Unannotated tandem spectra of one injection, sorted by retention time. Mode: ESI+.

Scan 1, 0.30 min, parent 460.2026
- above 50% of base peak: 118.086
- 15-50%: 72.082 268.946
- below 15%: 116.071 119.090 127.038 145.050

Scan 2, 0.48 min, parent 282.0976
- above 50% of base peak: 150.077
- 15-50%: 120.081 139.039
- below 15%: 70.067 84.081 110.071 111.045 116.072 129.102 136.061 140.043 151.080 152.057 156.076 167.034 185.044 193.016 236.092

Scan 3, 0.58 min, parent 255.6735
- above 50% of base peak: 110.071 156.077
- 15-50%: 84.082
- below 15%: 83.063 85.086 86.099 93.045 95.060 111.073 129.102 157.076 166.060 251.145

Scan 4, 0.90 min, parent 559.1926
- above 50% of base peak: 188.070
- 15-50%: 205.097
- below 15%: 144.080 146.060 159.091 189.074 206.100

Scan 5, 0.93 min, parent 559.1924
- above 50% of base peak: 188.070
- 15-50%: 205.097
- below 15%: 144.081 146.060 159.091 189.074 206.100

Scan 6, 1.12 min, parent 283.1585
- above 50% of base peak: 107.049 136.075 175.118
- 15-50%: 85.041 86.097 116.070 119.049 146.060 188.070 198.055 216.065
- below 15%: 91.057 120.082 129.102 130.095 156.115 158.094 161.024 174.055 176.123 253.166 271.177

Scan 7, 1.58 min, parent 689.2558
- above 50% of base peak: 144.081 217.097
- 15-50%: 145.084
- below 15%: 147.045 171.092 218.100 307.082 308.084

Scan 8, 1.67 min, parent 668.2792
- above 50% of base peak: 293.186 317.064 531.318
- 15-50%: 222.112 318.067 335.074 479.121 532.322 622.030
- below 15%: 167.032 209.046 223.114 266.162 294.189 389.032 625.177 626.174

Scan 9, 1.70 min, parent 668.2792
- above 50% of base peak: 293.185 317.067
- 15-50%: 222.113 318.070 531.317 622.028
- below 15%: 123.044 167.032 209.050 266.159 294.189 319.066 335.076 532.320 625.173

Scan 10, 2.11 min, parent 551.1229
- above 50% of base peak: 163.038
- below 15%: 117.033 135.044 145.028 164.042 165.045 231.017 255.017 267.037 273.028 323.041 341.053 351.036 374.075 387.059 393.051 405.072 411.062 412.064 429.070 430.072 447.080

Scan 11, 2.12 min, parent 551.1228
- above 50% of base peak: 163.038
- 15-50%: 429.070
- below 15%: 117.034 129.101 135.043 145.027 164.043 231.017 249.026 255.017 273.026 341.056 351.039 369.051 374.075 387.058 393.047 405.067 411.059 412.067 430.074 499.767

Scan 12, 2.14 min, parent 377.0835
- above 50% of base peak: 163.038
- 15-50%: 135.042 164.041 215.052 377.081
- below 15%: 86.098 117.032 118.038 124.989 136.048 145.026 161.012 165.044 170.998 185.018 189.006 231.017 237.005 255.016 273.028 274.031 359.072

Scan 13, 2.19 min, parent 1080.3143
- above 50% of base peak: 163.038
- 15-50%: 355.102 377.083
- below 15%: 164.042 356.105 747.143

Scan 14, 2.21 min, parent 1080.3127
- above 50% of base peak: 163.038
- 15-50%: 355.102 377.083
- below 15%: 164.042 356.105 747.141

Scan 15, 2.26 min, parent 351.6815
- above 50% of base peak: 163.038
- 15-50%: 135.044
- below 15%: 110.071 117.033 136.075 145.028 156.076 164.042 207.111

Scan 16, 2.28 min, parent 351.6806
- above 50% of base peak: 163.038
- 15-50%: 135.044
- below 15%: 84.082 110.070 117.033 129.100 136.076 141.017 145.028 156.077 157.084 164.042 175.094

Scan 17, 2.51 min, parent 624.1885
- above 50% of base peak: 622.025
- 15-50%: 177.053
- below 15%: 145.027 178.056 477.985 540.003 558.012

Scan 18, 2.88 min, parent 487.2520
- above 50% of base peak: 147.042
- 15-50%: 156.074 173.126 293.098
- below 15%: 110.070 111.043 124.037 128.104 129.101 136.073 148.045 174.128 175.036 200.100 201.120 207.061 213.087 243.143 269.156 271.138 292.124 363.159

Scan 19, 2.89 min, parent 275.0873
- above 50% of base peak: 107.048 147.042
- 15-50%: 83.049 119.048 123.043 169.048 173.056
- below 15%: 91.054 98.975 116.983 120.078 131.047 133.063 144.054 145.062 148.046 151.036 152.059 167.081 185.010 187.071 203.019

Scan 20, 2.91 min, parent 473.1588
- above 50% of base peak: 147.042
- 15-50%: 293.098
- below 15%: 111.043 119.048 148.045 165.052 213.087 294.101

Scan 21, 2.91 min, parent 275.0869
- above 50% of base peak: 107.048 147.041
- 15-50%: 83.049 119.047 123.042 151.037 169.048 173.057 187.072
- below 15%: 91.054 120.080 131.047 133.063 141.068 144.053 145.062 148.045 159.078 167.083 171.076 185.094 203.020

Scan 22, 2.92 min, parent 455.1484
- above 50% of base peak: 147.041
- 15-50%: 293.098
- below 15%: 83.050 86.095 110.069 111.042 119.047 120.077 129.100 136.071 148.044 165.050 213.087

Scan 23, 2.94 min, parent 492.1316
- above 50% of base peak: 147.041
- 15-50%: 293.097
- below 15%: 83.048 86.096 111.042 119.048 120.079 129.100 148.044 165.052 177.052 213.086 294.100

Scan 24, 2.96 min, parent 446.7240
- above 50% of base peak: 177.051
- 15-50%: 136.073 145.025
- below 15%: 72.080 84.081 86.096 110.069 129.100 137.074 149.056 156.075 157.105 178.054 215.137 225.167 239.147 251.097 253.161 270.187 371.233 408.708 435.232

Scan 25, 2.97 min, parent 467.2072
- above 50% of base peak: 187.104
- 15-50%: 120.079 129.100 142.084 166.083 253.115
- below 15%: 72.082 84.079 86.096 110.070 127.084 136.073 147.042 165.015 167.086 169.095 188.108 207.110 215.098 235.102 240.130 317.060

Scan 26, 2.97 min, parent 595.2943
- above 50% of base peak: 136.073
- 15-50%: 86.096 120.078 129.100 147.041 173.125 253.162 317.060 408.706 476.243 476.739 534.299 595.295
- below 15%: 84.079 110.070 270.186 409.208 431.055 435.234 470.306 569.367 576.258

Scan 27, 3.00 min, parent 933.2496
- above 50% of base peak: 317.060
- 15-50%: 318.063 771.200
- below 15%: 319.065 479.111 480.114 772.204 933.249

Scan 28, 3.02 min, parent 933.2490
- above 50% of base peak: 317.060
- 15-50%: 318.063 771.200
- below 15%: 319.065 479.110 480.113 772.203 933.248

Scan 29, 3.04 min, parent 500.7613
- above 50% of base peak: 159.088 177.051
- 15-50%: 129.100 157.130 170.056 186.084 323.106
- below 15%: 86.096 130.061 132.078 136.073 145.025 158.089 160.091 175.115 227.078 229.088 244.103 257.119 257.157 400.189 400.686

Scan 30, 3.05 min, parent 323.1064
- above 50% of base peak: 145.026 177.051
- 15-50%: 117.031 149.057
- below 15%: 89.036 111.043 118.035 134.032 146.029 178.054

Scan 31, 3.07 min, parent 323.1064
- above 50% of base peak: 145.025 177.051
- 15-50%: 149.057
- below 15%: 86.096 107.049 110.070 112.090 117.032 119.047 120.079 129.098 134.033 136.072 146.029 149.026 175.113 178.053

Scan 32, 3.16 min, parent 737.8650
- above 50% of base peak: 230.108
- 15-50%: 737.864
- below 15%: 70.065 120.078 129.099 147.042 171.109 186.118 199.103 213.082 217.128 231.111 245.123 317.060 346.169 457.267 566.772 567.275 629.312 629.810 664.333 664.832

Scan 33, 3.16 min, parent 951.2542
- above 50% of base peak: 147.041
- 15-50%: 293.096 317.059 331.073 335.069
- below 15%: 148.044 167.030 209.039 294.097 303.043 318.062 332.078 336.074 479.109 480.110 771.197 772.205 933.245

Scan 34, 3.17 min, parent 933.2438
- above 50% of base peak: 317.058
- 15-50%: 318.062 479.108 771.196
- below 15%: 319.064 480.111 772.199 773.203 933.244

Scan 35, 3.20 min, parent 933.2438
- above 50% of base peak: 317.058
- 15-50%: 318.062 479.108 771.195
- below 15%: 319.064 480.111 772.199 773.202 933.244

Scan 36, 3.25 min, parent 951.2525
- above 50% of base peak: 147.040 209.039 293.095 335.068
- 15-50%: 167.029 275.084 317.058 336.071
- below 15%: 111.042 148.044 168.033 210.042 213.086 257.074 294.098 318.061 331.073 337.074 359.068 377.077 479.106 771.194

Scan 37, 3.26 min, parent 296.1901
- above 50% of base peak: 120.078 129.100
- 15-50%: 148.044
- below 15%: 84.080 85.083 86.095 103.052 119.046 121.082 130.102 147.040 149.049 197.159 200.135 260.193 270.174

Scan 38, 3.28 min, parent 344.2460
- above 50% of base peak: 86.095 185.160
- 15-50%: 72.081 231.163
- below 15%: 84.081 87.098 110.067 120.079 129.101 132.099 186.164 213.154 232.172

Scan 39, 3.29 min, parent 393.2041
- above 50% of base peak: 120.078
- 15-50%: 166.082 212.086 217.092
- below 15%: 86.094 103.053 121.080 129.100 130.061 132.100 141.097 155.112 172.072 175.083 187.102 200.134 201.117 229.113 234.116 245.085 246.139 262.113

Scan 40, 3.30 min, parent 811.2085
- above 50% of base peak: 147.040 293.094
- below 15%: 111.041 129.098 148.044 167.029 173.056 195.024 213.085 215.064 231.096 257.072 275.084 294.098 295.101 331.066 455.145 807.377 807.881 808.375 808.914 809.416

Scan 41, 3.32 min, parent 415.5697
- above 50% of base peak: 120.077 129.099
- 15-50%: 86.095 110.067 143.114 147.109 157.129 171.107 183.144 185.123 185.158 211.141 213.154 234.139
- below 15%: 84.078 103.052 121.082 130.085 136.072 181.097 199.104 310.205

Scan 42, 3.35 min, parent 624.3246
- above 50% of base peak: 622.014
- below 15%: 475.983 477.977 539.994 558.002

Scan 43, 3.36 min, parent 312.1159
- above 50% of base peak: 145.025 177.050
- 15-50%: 117.031 149.056
- below 15%: 89.037 118.034 134.034 146.028 150.059 178.054

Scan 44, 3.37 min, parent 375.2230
- above 50% of base peak: 129.099 136.072
- 15-50%: 84.080 86.095 120.079 127.084 141.100 186.119
- below 15%: 99.089 110.068 132.098 146.057 147.040 152.066 169.092 197.161 219.146 270.178 273.118 279.160 292.159 373.272

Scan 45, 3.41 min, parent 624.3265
- above 50% of base peak: 622.015
- below 15%: 455.978 475.983 477.979 539.995 558.003

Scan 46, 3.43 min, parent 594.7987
- above 50% of base peak: 287.049
- below 15%: 86.095 120.078 129.099 136.072 288.052 289.056 486.246 486.747 539.245 594.800

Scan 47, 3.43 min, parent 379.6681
- above 50% of base peak: 120.078
- 15-50%: 110.069
- below 15%: 72.081 84.043 102.053 104.051 121.081 129.099 146.059 147.040 166.085 176.115 202.101 218.134 219.145 223.150 231.119 247.124 249.035 258.091 275.117 279.165

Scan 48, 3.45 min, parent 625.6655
- above 50% of base peak: 622.016 623.019
- 15-50%: 120.078 136.072 233.123 261.118 539.995 624.020
- below 15%: 129.099 132.073 175.114 191.112 219.107 243.104 313.180 333.148 350.174 475.984 477.978 520.798 540.997 558.005

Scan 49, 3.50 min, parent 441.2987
- above 50% of base peak: 185.161 213.155
- 15-50%: 86.096 116.068 229.150
- below 15%: 72.081 117.071 186.164 214.158 230.153 326.237

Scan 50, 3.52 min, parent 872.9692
- above 50% of base peak: 872.969
- 15-50%: 129.099
- below 15%: 147.073 185.161 213.154 246.139 326.165 358.166 374.195 456.272 502.288 570.313 736.383 749.904 750.403 766.392 766.896 799.436 799.936 800.437 863.956 869.479

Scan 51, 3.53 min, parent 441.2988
- above 50% of base peak: 185.161 213.155
- 15-50%: 86.096 116.068 229.150
- below 15%: 72.081 117.072 186.164 214.158 230.153 326.238

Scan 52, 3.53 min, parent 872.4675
- above 50% of base peak: 872.466
- 15-50%: 129.099 868.478 869.484
- below 15%: 147.074 185.160 213.156 246.138 326.166 358.167 456.274 502.289 570.312 736.384 749.901 750.404 766.395 766.895 799.432 799.936 800.436 870.487

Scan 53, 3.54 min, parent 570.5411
- above 50% of base peak: 136.073
- 15-50%: 183.109 201.119
- below 15%: 84.043 86.096 102.053 119.047 129.100 130.084 133.058 137.077 138.088 147.109 156.099 202.122 227.063 229.114 233.087 244.088 251.097 279.092 350.211

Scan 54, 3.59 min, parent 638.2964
- above 50% of base peak: 222.108 293.181 456.242 474.252
- 15-50%: 294.184 457.238 475.254 638.297
- below 15%: 123.042 165.051 221.125 223.111 236.124 295.186 458.234 476.258

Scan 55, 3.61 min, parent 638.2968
- above 50% of base peak: 222.108 293.181 456.242 474.252
- 15-50%: 457.238 475.255 638.296
- below 15%: 123.042 165.052 221.124 223.112 236.124 294.184 310.205 458.235 476.259

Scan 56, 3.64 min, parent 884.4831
- above 50% of base peak: 884.483
- below 15%: 880.486 881.487 882.471

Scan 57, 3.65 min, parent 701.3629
- above 50% of base peak: 129.099 633.359
- 15-50%: 86.096 110.069 136.072 157.093 187.142 317.184 634.362
- below 15%: 120.078 147.073 183.144 239.108 317.683 338.175 344.154 536.310 620.767 621.272 629.779 635.368 699.355

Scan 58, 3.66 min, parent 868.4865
- above 50% of base peak: 868.486

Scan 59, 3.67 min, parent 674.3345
- above 50% of base peak: 136.072 141.099 169.094 344.153 362.162 415.189 433.198
- 15-50%: 147.073 187.140 215.133 233.122 245.182 261.118 265.112 314.142 332.153 360.183 405.204 518.286 528.270 546.280 606.338

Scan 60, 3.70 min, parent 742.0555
- above 50% of base peak: 472.281
- 15-50%: 473.282 742.056
- below 15%: 86.096 129.101 157.093 169.130 183.146 185.090 186.120 197.125 211.140 300.114 371.149 375.143 425.233 454.185 472.196 489.229 704.027 704.360 740.441

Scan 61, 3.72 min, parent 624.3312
- above 50% of base peak: 622.021
- below 15%: 120.079 129.101 166.083 185.162 187.106 253.115 326.168 393.966 455.980 475.987 477.983 539.999 558.009 570.318

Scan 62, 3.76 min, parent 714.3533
- above 50% of base peak: 120.079 129.100 190.050
- 15-50%: 86.097 98.060 136.071 169.130 171.110 187.104 197.125 333.148 385.253
- below 15%: 101.070 110.068 143.117 183.147 186.085 216.095 222.118 246.178 394.137 618.993

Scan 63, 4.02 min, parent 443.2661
- above 50% of base peak: 398.338
- 15-50%: 399.342
- below 15%: 85.029 129.054 400.345

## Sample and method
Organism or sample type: Solanum tuberosum
Mass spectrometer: maXis
Preparation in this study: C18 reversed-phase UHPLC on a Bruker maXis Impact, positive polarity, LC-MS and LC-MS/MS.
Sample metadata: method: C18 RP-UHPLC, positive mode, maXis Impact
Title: Food potato 2018
MassIVE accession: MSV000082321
